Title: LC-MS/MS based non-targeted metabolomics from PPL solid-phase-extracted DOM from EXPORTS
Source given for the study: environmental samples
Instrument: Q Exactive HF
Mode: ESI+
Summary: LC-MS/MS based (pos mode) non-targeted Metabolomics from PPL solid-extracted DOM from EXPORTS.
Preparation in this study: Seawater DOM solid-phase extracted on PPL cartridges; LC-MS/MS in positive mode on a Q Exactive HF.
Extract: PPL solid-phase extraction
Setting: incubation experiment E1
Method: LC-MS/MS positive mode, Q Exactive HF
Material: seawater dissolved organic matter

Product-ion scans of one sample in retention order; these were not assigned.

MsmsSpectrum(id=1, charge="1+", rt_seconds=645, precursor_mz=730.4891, masses=[57.0708,74.0971,147.1860,183.1624,185.1596,292.2289,401.2949,403.2901,605.4183], heights=[2,100,13,92,18,4,2,3,3])

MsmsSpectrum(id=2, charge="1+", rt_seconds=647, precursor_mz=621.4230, masses=[74.0971,147.1856,183.1625,185.1594], heights=[100,11,53,14])

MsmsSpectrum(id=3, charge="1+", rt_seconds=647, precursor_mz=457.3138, masses=[74.0971,77.0279,171.0148,217.0270,217.0532,265.9348,303.3337,391.3539], heights=[100,22,36,37,97,16,35,22])

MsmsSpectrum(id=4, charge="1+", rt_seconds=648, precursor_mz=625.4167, masses=[57.0708,74.0971,75.1001,147.1857,150.1516,171.0141,183.1622,185.1594,284.2763,303.3288], heights=[2,100,3,7,3,5,26,34,2,7])

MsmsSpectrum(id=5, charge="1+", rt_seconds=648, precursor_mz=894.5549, masses=[74.0971,78.9640,147.1859,183.1625,185.1593,292.2276,294.2235,303.3300,327.1487,401.2936,403.2928,467.7932,766.0626,811.8889], heights=[100,4,16,88,34,4,6,4,3,10,18,3,4,3])

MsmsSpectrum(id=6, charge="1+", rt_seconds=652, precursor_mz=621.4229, masses=[74.0971,147.1857,183.1624,185.1594], heights=[100,11,56,15])

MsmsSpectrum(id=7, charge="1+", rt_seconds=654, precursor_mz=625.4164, masses=[74.0971,75.1004,147.1861,171.0135,183.1622,185.1594], heights=[100,3,8,2,22,34])

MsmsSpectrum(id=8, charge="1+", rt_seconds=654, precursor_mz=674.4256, masses=[58.9765,74.0971,147.1859,150.1098,183.1623,185.1597,292.2274,303.3162,388.3835], heights=[2,100,10,2,59,10,3,3,2])

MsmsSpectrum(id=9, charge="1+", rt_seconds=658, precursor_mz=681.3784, masses=[57.0707,74.0971,75.1004,96.0789,132.0553,134.0523,147.1864,183.1614,185.1603,205.1451,241.1214,243.1188,352.1840], heights=[3,100,4,4,36,17,3,6,4,6,3,5,4])

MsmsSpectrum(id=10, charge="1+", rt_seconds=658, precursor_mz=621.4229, masses=[74.0971,147.1857,183.1624,185.1594], heights=[100,10,54,14])

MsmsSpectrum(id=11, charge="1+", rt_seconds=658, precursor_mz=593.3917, masses=[57.0708,74.0971,77.0923,83.0971,112.9428,147.1859,148.9182,183.1627,185.1599,234.0035,259.2232,303.3428,310.3098,367.6764], heights=[3,100,3,3,2,8,3,40,10,3,3,7,10,3])

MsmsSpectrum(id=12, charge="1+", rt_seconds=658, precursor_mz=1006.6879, masses=[74.0971,75.1003,183.1619,185.1586,386.2733,403.2920,459.3619], heights=[100,2,8,3,13,2,22])

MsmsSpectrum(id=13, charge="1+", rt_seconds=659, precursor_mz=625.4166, masses=[74.0971,75.1003,147.1856,171.0142,183.1623,185.1593,303.3146,303.3524], heights=[100,3,10,3,26,37,4,2])

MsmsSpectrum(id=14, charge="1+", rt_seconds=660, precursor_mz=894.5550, masses=[74.0971,147.1856,183.1625,184.1657,185.1594,221.8732,292.2284,294.2262,401.2936,403.2918,405.2885], heights=[85,15,100,3,29,4,5,6,16,25,6])

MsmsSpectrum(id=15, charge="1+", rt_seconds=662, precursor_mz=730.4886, masses=[74.0970,147.1857,183.1624,185.1594,292.2280,294.2251], heights=[100,13,85,17,4,3])

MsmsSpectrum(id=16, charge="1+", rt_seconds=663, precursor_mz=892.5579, masses=[74.0971,147.1861,173.9397,183.1625,185.1592,292.2273,294.2254,303.3340,362.3958,401.2935,403.2895,774.1125], heights=[87,11,2,100,14,11,4,5,3,24,18,3])

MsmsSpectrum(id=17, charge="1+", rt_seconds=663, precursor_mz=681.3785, masses=[57.0706,74.0970,75.1002,96.0786,132.0552,134.0522,147.1857,183.1625,185.1594,205.1449,219.0059,241.1207,243.1171,352.1847], heights=[4,100,4,3,35,16,2,7,3,5,4,3,4,3])

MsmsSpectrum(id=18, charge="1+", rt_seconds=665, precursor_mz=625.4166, masses=[74.0971,75.1007,147.1857,183.1628,185.1596], heights=[100,2,8,25,33])

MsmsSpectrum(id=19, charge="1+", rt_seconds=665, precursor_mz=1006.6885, masses=[74.0971,183.1629,217.7950,303.3260,386.2726,459.3628], heights=[100,2,6,2,13,17])

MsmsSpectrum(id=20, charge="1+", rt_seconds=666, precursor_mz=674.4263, masses=[74.0971,147.1855,183.1625,185.1595,218.9154,234.9059,341.0354,358.1494,424.1017,509.1947], heights=[100,12,70,11,14,3,4,4,3,4])

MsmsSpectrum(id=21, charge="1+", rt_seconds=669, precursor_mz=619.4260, masses=[74.0971,147.1857,183.1624], heights=[100,12,62])

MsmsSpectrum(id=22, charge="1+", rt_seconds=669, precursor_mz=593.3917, masses=[74.0970,140.9900,147.1853,183.1627,185.1597,216.8755,216.9017,239.9581,303.3112,303.3466,310.3108,506.1557], heights=[100,5,8,46,11,20,16,6,9,9,9,5])

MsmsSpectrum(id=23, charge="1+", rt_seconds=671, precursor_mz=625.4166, masses=[57.0706,73.9601,74.0971,84.9881,147.1862,171.0143,183.1626,185.1592,187.1595,240.0401,303.3144,375.9020], heights=[3,2,100,2,12,4,29,46,2,2,5,3])

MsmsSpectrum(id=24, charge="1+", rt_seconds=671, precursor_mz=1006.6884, masses=[74.0971,183.1629,185.1608,220.1444,386.2726,459.3618], heights=[100,4,2,4,14,23])

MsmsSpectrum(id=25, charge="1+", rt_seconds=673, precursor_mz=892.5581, masses=[74.0971,90.9011,147.1857,183.1623,185.1594,226.8043,227.9418,270.2661,292.2283,359.2506,401.2938,403.2876,447.5132,616.7792], heights=[91,4,16,100,11,4,4,4,8,4,22,9,4,5])

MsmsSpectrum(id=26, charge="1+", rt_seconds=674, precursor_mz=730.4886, masses=[74.0971,147.1857,183.1624,185.1594,217.1221,292.2286,294.2254,401.2922,403.2880], heights=[100,14,91,18,3,5,3,2,2])

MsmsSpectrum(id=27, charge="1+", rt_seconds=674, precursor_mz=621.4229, masses=[74.0970,147.1856,183.1624,185.1594], heights=[100,10,52,13])

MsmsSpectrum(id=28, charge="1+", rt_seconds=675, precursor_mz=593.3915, masses=[74.0970,84.9944,183.1618,185.1588,189.0620,249.0611,303.3416,310.3116,454.3847], heights=[100,5,44,8,6,7,17,7,6])

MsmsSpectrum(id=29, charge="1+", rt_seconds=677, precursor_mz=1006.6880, masses=[74.0971,216.9045,303.3354,386.2720,459.3616], heights=[100,11,2,12,26])

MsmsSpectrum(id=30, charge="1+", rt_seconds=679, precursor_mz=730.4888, masses=[74.0971,147.1856,183.1624,185.1594,217.1113,217.1365,292.2284,294.2245,303.3140,401.2942,403.2921], heights=[100,12,84,17,6,3,4,2,3,3,3])

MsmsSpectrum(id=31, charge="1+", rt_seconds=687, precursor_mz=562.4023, masses=[57.0707,74.0971,123.1162,191.2171,216.8668,216.8936,265.2306,280.2979,303.3302,312.0758,388.8963,455.6624,498.5644,562.3970], heights=[7,100,3,3,10,13,3,3,7,3,3,3,3,16])

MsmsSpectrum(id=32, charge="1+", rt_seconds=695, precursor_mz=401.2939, masses=[57.0708,74.0971,78.8789,80.9483,90.9769,147.1857,183.1620,303.3299,343.1304,360.1471,401.2888], heights=[3,100,3,6,4,4,14,11,5,4,8])

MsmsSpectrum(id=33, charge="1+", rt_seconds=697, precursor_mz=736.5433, masses=[57.0706,74.0970,327.0757,357.1472,383.1401,439.2023,495.2650,551.3279,607.3875], heights=[13,100,2,3,5,8,10,6,5])

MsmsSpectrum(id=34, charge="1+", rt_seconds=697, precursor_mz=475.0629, masses=[74.0970,80.9484,82.9454,91.0639,98.0942,251.0469,307.1120,339.1565,344.9149,357.1469,359.1445,363.1706], heights=[13,23,24,5,5,8,7,6,5,100,6,10])

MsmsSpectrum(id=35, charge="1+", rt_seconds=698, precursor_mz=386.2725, masses=[57.0707,69.9355,74.0971,201.1705], heights=[14,3,100,3])

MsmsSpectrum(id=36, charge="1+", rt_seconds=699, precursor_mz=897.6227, masses=[74.0971,113.1056,187.1947,219.1762,303.3416,358.1536,374.1692,386.2722,445.5317,459.3626,703.7956], heights=[100,2,3,11,3,3,3,11,3,4,3])

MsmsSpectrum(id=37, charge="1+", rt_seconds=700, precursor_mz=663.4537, masses=[55.0284,57.0706,74.0971,110.0341,227.2365,327.0781,383.1413,439.2041,495.2663,551.3293,607.3908], heights=[4,25,5,3,3,39,45,63,100,32,6])

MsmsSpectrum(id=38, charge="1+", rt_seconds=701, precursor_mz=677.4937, masses=[57.0707,74.0971,357.1485,542.1113], heights=[5,100,3,13])

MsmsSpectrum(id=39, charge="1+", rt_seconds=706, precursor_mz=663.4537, masses=[55.0286,57.0706,74.0969,129.9877,251.0471,327.0785,383.1402,439.2036,495.2660,495.3499,551.3290,607.3918,620.7126,663.4616], heights=[3,19,5,3,4,41,45,56,100,3,37,6,3,16])

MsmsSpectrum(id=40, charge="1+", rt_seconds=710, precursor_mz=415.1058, masses=[80.9485,82.9450,217.2257,303.3318,357.1471,398.1731], heights=[25,2,10,3,100,5])

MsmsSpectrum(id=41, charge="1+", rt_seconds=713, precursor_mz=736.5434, masses=[57.0706,74.0971,84.0527,110.9234,224.0231,327.0790,357.1470,383.1391,439.2014,495.2649,551.3275,582.4719,607.3932], heights=[14,100,2,2,4,2,9,5,7,11,5,2,3])

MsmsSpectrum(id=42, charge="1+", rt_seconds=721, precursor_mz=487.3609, masses=[57.0708,74.0970,80.9487,142.0948,218.0511,218.0771,302.3049,303.3197,371.1639,423.2382,487.3615], heights=[3,37,5,4,14,7,4,5,5,4,100])

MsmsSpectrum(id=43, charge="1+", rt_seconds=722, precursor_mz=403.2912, masses=[74.0970,80.9483,82.9454,90.9772,94.9155,169.8932,183.1621,221.2805,303.3197,319.9154], heights=[100,17,9,6,4,4,9,4,6,4])

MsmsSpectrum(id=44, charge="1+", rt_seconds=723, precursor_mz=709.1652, masses=[74.0969,220.7516,220.7772,333.0768,357.1488,662.0923,709.1648], heights=[9,10,11,6,8,5,100])

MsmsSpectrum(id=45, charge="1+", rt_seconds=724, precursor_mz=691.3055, masses=[74.0970,172.1326,303.3194,357.1471,357.1980,398.1758,691.3036], heights=[23,3,3,100,4,4,7])

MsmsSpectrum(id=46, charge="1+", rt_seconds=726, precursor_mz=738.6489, masses=[57.0706,74.0971,82.0699,115.9281,243.0242,303.3307,457.3769,583.1995,647.4266,738.6482], heights=[5,35,4,2,3,3,63,3,4,100])

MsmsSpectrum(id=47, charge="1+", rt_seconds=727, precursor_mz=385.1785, masses=[52.0065,74.0971,121.8617,177.0708,350.7583,385.1808], heights=[3,21,3,3,3,100])

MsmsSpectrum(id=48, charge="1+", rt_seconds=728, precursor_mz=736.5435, masses=[57.0706,61.9806,74.0971,269.0301,303.3294,357.1488,434.1757,495.2655,534.9176], heights=[6,5,100,5,11,24,6,6,5])

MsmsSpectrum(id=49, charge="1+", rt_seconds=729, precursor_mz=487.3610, masses=[57.0709,63.0426,74.0970,274.2969,303.3143,371.1630,487.3608], heights=[4,4,32,4,5,5,100])

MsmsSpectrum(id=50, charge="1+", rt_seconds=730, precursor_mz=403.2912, masses=[74.0970,80.9484,82.9456,90.9770,176.9047,183.1631,185.1597], heights=[100,23,13,7,5,6,6])

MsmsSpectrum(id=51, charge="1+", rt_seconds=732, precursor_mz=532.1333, masses=[62.9825,74.0972,82.9170,128.0960,149.1939,197.0741,357.1470,377.8731,448.2673,462.9347], heights=[5,14,5,4,5,5,100,5,6,6])

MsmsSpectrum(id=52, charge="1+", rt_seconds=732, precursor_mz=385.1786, masses=[74.0971,74.9691,181.8542,303.3095,303.3451,385.1809], heights=[11,4,5,4,7,100])

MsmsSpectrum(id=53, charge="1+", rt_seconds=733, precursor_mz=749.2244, masses=[74.0971,80.9484,152.1874,303.3379,334.0190,357.1479,599.1075,614.1316,691.2998,749.2243], heights=[16,6,5,12,5,52,6,83,15,100])

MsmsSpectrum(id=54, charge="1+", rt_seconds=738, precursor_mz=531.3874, masses=[80.9484,112.8667,136.0531,175.0771,199.8992,344.3722,357.1476,469.4734,531.3882], heights=[11,5,5,5,5,5,19,6,100])

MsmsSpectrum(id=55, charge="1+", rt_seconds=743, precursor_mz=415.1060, masses=[80.9485,82.9452,90.9770,150.1661,218.2002,357.1469,357.1975,398.1748], heights=[30,5,3,2,11,100,3,3])

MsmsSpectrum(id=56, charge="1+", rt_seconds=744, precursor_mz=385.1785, masses=[74.0970,101.0842,147.0103,303.3331,385.1809], heights=[7,7,5,6,100])

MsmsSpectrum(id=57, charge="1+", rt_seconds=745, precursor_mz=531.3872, masses=[80.9484,318.2138,349.1842,357.1475,531.3870], heights=[9,5,5,16,100])

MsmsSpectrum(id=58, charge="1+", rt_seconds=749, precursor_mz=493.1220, masses=[71.9673,74.0968,80.9483,90.9772,217.1247,303.3289,357.1470,398.1728,413.3239], heights=[3,6,3,3,23,7,100,5,25])

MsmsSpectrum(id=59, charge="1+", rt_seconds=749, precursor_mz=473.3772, masses=[74.0971,80.9482,84.9055,160.9049,225.1322,357.1467], heights=[100,33,7,7,12,52])

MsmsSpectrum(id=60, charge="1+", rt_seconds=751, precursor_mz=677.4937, masses=[57.0707,74.0970,142.0012,219.1413,302.8944,303.3444,357.1490,454.7500,638.4614], heights=[3,100,3,12,4,4,9,4,4])

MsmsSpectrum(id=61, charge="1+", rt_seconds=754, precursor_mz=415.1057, masses=[80.9485,82.9451,103.1008,130.0479,135.8545,157.0614,218.2112,224.1718,357.1471,357.1973,398.1729], heights=[26,8,3,3,3,3,14,3,100,5,5])

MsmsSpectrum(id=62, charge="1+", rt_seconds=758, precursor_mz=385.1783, masses=[63.0609,72.0939,94.9285,216.8710,221.1456,303.3283,385.1817], heights=[9,8,10,67,9,20,100])

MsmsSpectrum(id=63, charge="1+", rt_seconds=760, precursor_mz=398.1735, masses=[57.0647,110.8971,203.0436,216.9525,303.3189,357.1473], heights=[5,6,7,48,15,100])

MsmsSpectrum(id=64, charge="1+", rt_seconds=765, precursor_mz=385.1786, masses=[217.8875,303.3102,385.1822], heights=[60,11,100])

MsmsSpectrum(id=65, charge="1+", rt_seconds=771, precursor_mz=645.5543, masses=[58.9895,62.9825,80.9480,129.9875,204.8354,217.9927,240.1575,364.2838,499.1295,613.5305,645.5547], heights=[2,3,3,8,3,3,10,13,3,4,100])

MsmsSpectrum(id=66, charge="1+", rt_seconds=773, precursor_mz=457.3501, masses=[74.0971,101.9099,102.9507,216.9467,216.9733,222.9873,250.7315,303.3420,325.7880,393.9140,457.3516], heights=[4,4,4,14,16,4,4,6,4,4,100])

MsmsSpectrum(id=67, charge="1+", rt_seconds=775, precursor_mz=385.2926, masses=[62.9821,82.9455,137.1070,315.1299,385.2934], heights=[7,7,6,6,100])

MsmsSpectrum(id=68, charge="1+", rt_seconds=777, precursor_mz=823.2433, masses=[92.0791,96.9602,122.9215,138.9490,217.9554,310.2663,357.1479,466.3320,667.2753,688.1498,757.5695,823.2432], heights=[5,5,5,4,25,5,8,6,6,58,5,100])

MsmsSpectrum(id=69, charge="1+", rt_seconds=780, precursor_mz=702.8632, masses=[74.0969,90.9772,129.9876,158.9640,216.9209,226.9515,265.9614,303.3276,371.1635,439.1494,450.2267,548.6774,589.4482], heights=[5,60,17,58,5,100,8,10,36,7,4,5,4])

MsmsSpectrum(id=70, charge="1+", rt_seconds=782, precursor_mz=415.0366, masses=[61.0112,73.0475,75.0267,82.9455,91.0579,114.0737,167.0553,326.9673,344.9765,357.1480,367.9914,399.0068,415.0373], heights=[2,60,2,2,100,13,2,6,100,3,8,2,13])

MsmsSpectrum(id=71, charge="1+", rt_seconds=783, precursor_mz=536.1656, masses=[73.0474,91.0579,149.0450,167.0556,223.0640,225.0428,239.0951,281.0511,283.0304,299.0617,326.9666,344.9764,359.0283,415.0367], heights=[30,19,25,41,5,9,10,10,10,100,3,24,8,9])

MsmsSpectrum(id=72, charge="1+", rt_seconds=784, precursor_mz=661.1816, masses=[188.2288,213.0618,217.7485,248.1584,303.3295,661.1816], heights=[6,5,21,5,12,100])

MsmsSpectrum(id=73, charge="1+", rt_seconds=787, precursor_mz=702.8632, masses=[80.9485,89.0602,90.9772,129.9881,158.9643,226.9514,265.9629,293.1597,303.3424,371.1630,373.1632], heights=[7,7,90,19,64,100,6,7,6,40,10])

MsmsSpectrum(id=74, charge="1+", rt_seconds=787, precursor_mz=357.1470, masses=[64.9784,66.9289,217.0082,292.7792,303.3314,348.7927,357.1470], heights=[3,3,25,4,8,4,100])

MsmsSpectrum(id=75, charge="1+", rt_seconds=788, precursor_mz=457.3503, masses=[74.0973,216.9716,303.3373,441.0862,457.3524], heights=[7,34,10,5,100])

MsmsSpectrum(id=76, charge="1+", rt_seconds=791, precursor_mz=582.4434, masses=[53.0099,74.0970,111.1500,217.9147,262.1994,303.3288,323.8190], heights=[6,100,6,27,6,10,6])

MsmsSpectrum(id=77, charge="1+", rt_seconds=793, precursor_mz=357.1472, masses=[188.9632,303.3324,357.1473], heights=[5,11,100])

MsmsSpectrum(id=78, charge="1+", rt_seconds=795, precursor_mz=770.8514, masses=[80.9485,90.9771,129.9877,158.9639,219.0953,219.1192,226.9520,294.9397,303.3248,362.9249,371.1621,431.1170,633.2493,700.9977], heights=[7,60,18,57,11,26,100,7,7,10,33,7,8,7])

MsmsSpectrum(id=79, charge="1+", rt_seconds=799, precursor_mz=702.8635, masses=[74.0968,80.9482,90.9771,91.0577,129.9876,158.9641,218.9076,226.9514,265.9619,285.0068,287.0045,303.3305,362.9263,371.1608], heights=[4,6,67,7,17,71,15,100,6,4,5,4,5,22])

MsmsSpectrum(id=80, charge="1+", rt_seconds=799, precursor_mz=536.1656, masses=[73.0474,80.9483,91.0577,149.0452,167.0553,217.1796,217.2066,239.0933,281.0511,283.0298,299.0616,344.9761,359.0295,371.1634], heights=[16,13,29,15,56,16,13,10,10,12,100,17,9,26])

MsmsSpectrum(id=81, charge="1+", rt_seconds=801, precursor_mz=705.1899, masses=[74.0967,101.9576,123.9250,129.9880,226.9527,303.3314,363.8354,371.1616,385.0297,705.1898], heights=[13,5,6,11,7,14,7,8,6,100])

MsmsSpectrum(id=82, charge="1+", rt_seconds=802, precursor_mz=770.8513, masses=[80.9481,90.9772,93.9092,111.9673,129.9874,131.9376,158.9642,226.9518,265.9624,294.9373,328.8964,371.1645,733.7889], heights=[9,74,6,6,12,6,49,100,6,6,6,25,5])

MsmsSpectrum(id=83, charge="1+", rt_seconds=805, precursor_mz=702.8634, masses=[70.0949,74.0969,80.9484,90.9772,101.8598,107.9939,129.9877,158.9642,218.9129,226.9514,265.9627,270.0943,371.1623,462.6886], heights=[4,10,7,69,5,4,16,66,13,100,6,4,16,5])

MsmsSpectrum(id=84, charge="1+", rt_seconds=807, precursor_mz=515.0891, masses=[56.9192,77.0147,90.9770,134.0431,142.9386,161.0978,247.1528,254.9794,271.9170,305.9348,311.0854,311.1263,352.1499,379.1139], heights=[4,4,14,4,32,4,4,4,4,4,5,100,5,7])

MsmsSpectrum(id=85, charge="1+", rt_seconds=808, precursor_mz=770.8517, masses=[74.0970,90.9772,117.0685,129.9881,158.9643,226.9516,362.9230,371.1628], heights=[7,69,6,19,64,100,9,16])

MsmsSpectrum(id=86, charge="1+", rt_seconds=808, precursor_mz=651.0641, masses=[53.9462,74.0974,90.9772,109.0640,142.9388,147.9164,158.9646,226.9550,239.9245,300.2140,311.1263,379.1154], heights=[5,7,23,6,20,6,9,6,6,7,100,26])

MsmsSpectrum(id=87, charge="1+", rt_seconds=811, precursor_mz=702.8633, masses=[74.0970,90.9772,129.9876,136.8720,145.1218,158.9643,226.9516,229.0721,303.3124,303.3448,371.1618,411.2000,568.0834,631.2314], heights=[9,70,10,5,4,53,100,4,7,6,17,5,6,5])

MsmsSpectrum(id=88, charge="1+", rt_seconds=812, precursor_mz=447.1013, masses=[90.9770,106.9514,142.9387,303.3178,311.0651,311.1264,352.1542], heights=[9,2,42,4,3,100,6])

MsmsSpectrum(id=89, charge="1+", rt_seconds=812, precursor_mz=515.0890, masses=[52.9379,90.9772,142.9388,172.0551,311.1261,379.1139], heights=[5,14,33,6,100,12])

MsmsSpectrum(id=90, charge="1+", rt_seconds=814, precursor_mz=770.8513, masses=[63.9778,74.0968,90.9771,115.1205,123.8841,129.9878,158.9641,186.1379,226.9517,265.9617,371.1633], heights=[5,6,60,5,6,16,55,5,100,6,14])

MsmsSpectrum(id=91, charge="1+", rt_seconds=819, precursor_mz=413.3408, masses=[57.0707,74.0971,80.9484,82.9453,90.9771,218.9193,372.1681], heights=[6,100,10,10,9,3,12])
